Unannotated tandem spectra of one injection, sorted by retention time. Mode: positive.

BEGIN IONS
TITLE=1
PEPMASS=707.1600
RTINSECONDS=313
707.156 98
705.155 999
704.156 863
703.158 768
670.174 66
669.185 167
668.184 412
667.179 473
666.185 146
665.181 76
611.140 176
610.142 259
609.138 438
608.141 142
607.140 145
567.153 130
566.148 196
565.151 318
564.158 146
563.156 160
507.168 64
381.079 70
361.087 83
360.080 90
359.079 119
316.091 64
315.093 64
290.095 137
END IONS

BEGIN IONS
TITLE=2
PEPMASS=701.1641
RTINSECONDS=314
701.159 999
699.660 8
699.155 9
669.175 9
668.186 33
667.179 59
666.187 71
665.180 191
643.144 10
611.142 9
610.138 28
609.139 104
608.142 76
607.141 208
566.147 19
565.149 51
564.152 37
563.153 137
505.163 18
463.105 9
417.121 8
405.063 17
379.080 14
361.075 10
360.082 9
359.078 46
315.090 17
290.093 14
END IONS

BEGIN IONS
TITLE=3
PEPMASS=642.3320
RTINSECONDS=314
642.330 999
640.312 148
639.342 77
625.270 25
614.342 34
589.278 24
587.259 25
586.268 26
571.275 101
570.272 250
568.310 30
568.248 37
489.217 37
488.230 42
433.130 26
419.171 26
417.154 75
416.174 29
384.136 34
378.137 26
376.177 29
373.169 35
369.398 23
332.100 37
329.190 23
224.107 23
204.076 22
147.102 23
END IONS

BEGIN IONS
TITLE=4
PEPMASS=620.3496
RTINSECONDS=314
620.345 999
618.330 162
618.284 131
617.287 249
601.233 55
593.348 96
592.351 225
583.300 59
560.321 90
559.325 110
491.281 58
439.242 132
390.212 80
365.200 78
336.171 72
294.180 58
280.147 185
270.084 58
268.172 60
267.168 145
267.119 88
264.124 67
263.123 108
237.148 131
196.136 56
184.043 75
183.058 85
126.125 61
END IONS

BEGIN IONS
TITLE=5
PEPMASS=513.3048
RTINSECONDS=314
513.302 999
511.285 73
510.200 70
498.071 46
477.345 44
476.362 63
467.188 46
449.139 53
432.033 46
406.973 42
400.845 47
398.200 55
384.208 63
346.234 51
334.196 45
318.130 55
295.200 46
272.135 45
271.130 68
253.163 50
215.139 52
185.130 49
182.112 43
176.119 45
149.093 49
133.068 48
126.105 48
107.092 44
END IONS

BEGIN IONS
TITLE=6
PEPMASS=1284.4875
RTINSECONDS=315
1067.471 64
1042.280 71
983.067 58
974.760 61
960.545 61
821.410 84
706.167 102
706.126 57
705.154 174
704.155 206
703.484 83
703.155 720
702.158 326
701.159 873
642.330 58
610.428 55
609.313 96
608.315 125
607.491 55
607.318 405
606.313 999
587.154 80
574.363 61
559.356 93
485.291 55
480.079 70
291.013 62
243.035 62
END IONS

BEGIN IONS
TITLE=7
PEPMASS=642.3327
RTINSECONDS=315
642.329 999
640.316 32
639.814 12
639.333 14
615.323 10
614.341 14
608.321 10
586.262 17
573.282 8
572.272 22
571.275 52
570.269 145
490.222 14
489.219 22
488.228 12
486.524 8
461.219 18
445.223 15
419.149 8
418.157 9
417.157 34
416.174 10
386.151 13
374.111 11
360.226 9
221.022 8
181.098 12
153.056 8
END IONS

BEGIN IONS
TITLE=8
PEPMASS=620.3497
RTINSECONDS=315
620.347 999
618.290 169
617.285 232
592.351 135
561.323 43
560.324 44
559.325 105
439.237 47
421.226 85
367.198 51
366.200 58
365.201 146
336.172 71
319.145 53
285.178 44
282.166 41
280.149 279
272.084 43
267.170 130
267.126 38
265.099 50
263.122 139
221.120 43
209.075 103
183.058 84
172.134 51
137.098 98
109.101 62
END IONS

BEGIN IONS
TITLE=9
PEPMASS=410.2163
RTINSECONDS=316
410.216 999
408.221 123
393.275 55
391.032 54
390.214 54
372.200 54
360.198 78
352.882 64
342.079 58
341.245 55
331.176 59
317.133 53
309.160 54
266.144 89
259.030 55
244.106 65
223.107 54
222.095 78
197.131 54
194.077 78
179.082 72
177.061 61
168.044 59
167.073 53
140.053 54
135.079 55
112.023 52
109.062 58
END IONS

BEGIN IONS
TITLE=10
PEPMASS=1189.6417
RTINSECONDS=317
1034.443 36
986.034 40
882.089 45
773.407 37
715.407 36
704.176 35
703.156 66
701.159 118
698.258 41
696.339 36
659.296 36
642.325 67
635.077 35
617.268 38
608.319 37
607.560 36
607.405 35
607.319 481
606.312 999
572.180 43
570.339 39
569.137 40
566.808 36
559.427 37
506.188 47
479.168 44
315.197 36
224.104 35
END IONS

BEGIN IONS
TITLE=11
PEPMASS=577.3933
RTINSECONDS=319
577.389 999
575.812 117
575.384 109
575.307 180
574.807 440
541.371 107
530.276 232
529.269 454
528.793 113
513.299 414
358.155 123
351.657 133
349.224 166
338.651 174
331.179 182
331.154 111
330.651 270
330.151 192
329.650 157
315.123 105
311.188 141
296.130 105
293.051 194
280.126 129
265.142 133
263.240 117
256.110 111
199.033 119
END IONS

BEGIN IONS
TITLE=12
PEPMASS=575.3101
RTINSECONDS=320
575.309 959
542.348 179
532.328 194
530.268 276
529.265 207
478.750 188
350.663 323
350.162 432
339.651 391
339.155 310
338.658 479
330.656 354
330.153 999
329.799 241
329.775 185
326.121 182
320.670 179
294.186 370
294.117 291
293.176 282
291.195 417
275.049 269
274.113 207
262.093 175
244.131 251
212.169 207
158.995 385
134.098 191
END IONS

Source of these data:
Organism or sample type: Cyanobacteria
MS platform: maXis
Preparation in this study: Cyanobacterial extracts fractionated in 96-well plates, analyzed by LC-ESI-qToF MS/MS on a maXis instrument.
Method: LC-ESI-qToF MS/MS, maXis
Data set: Cyanobacteria
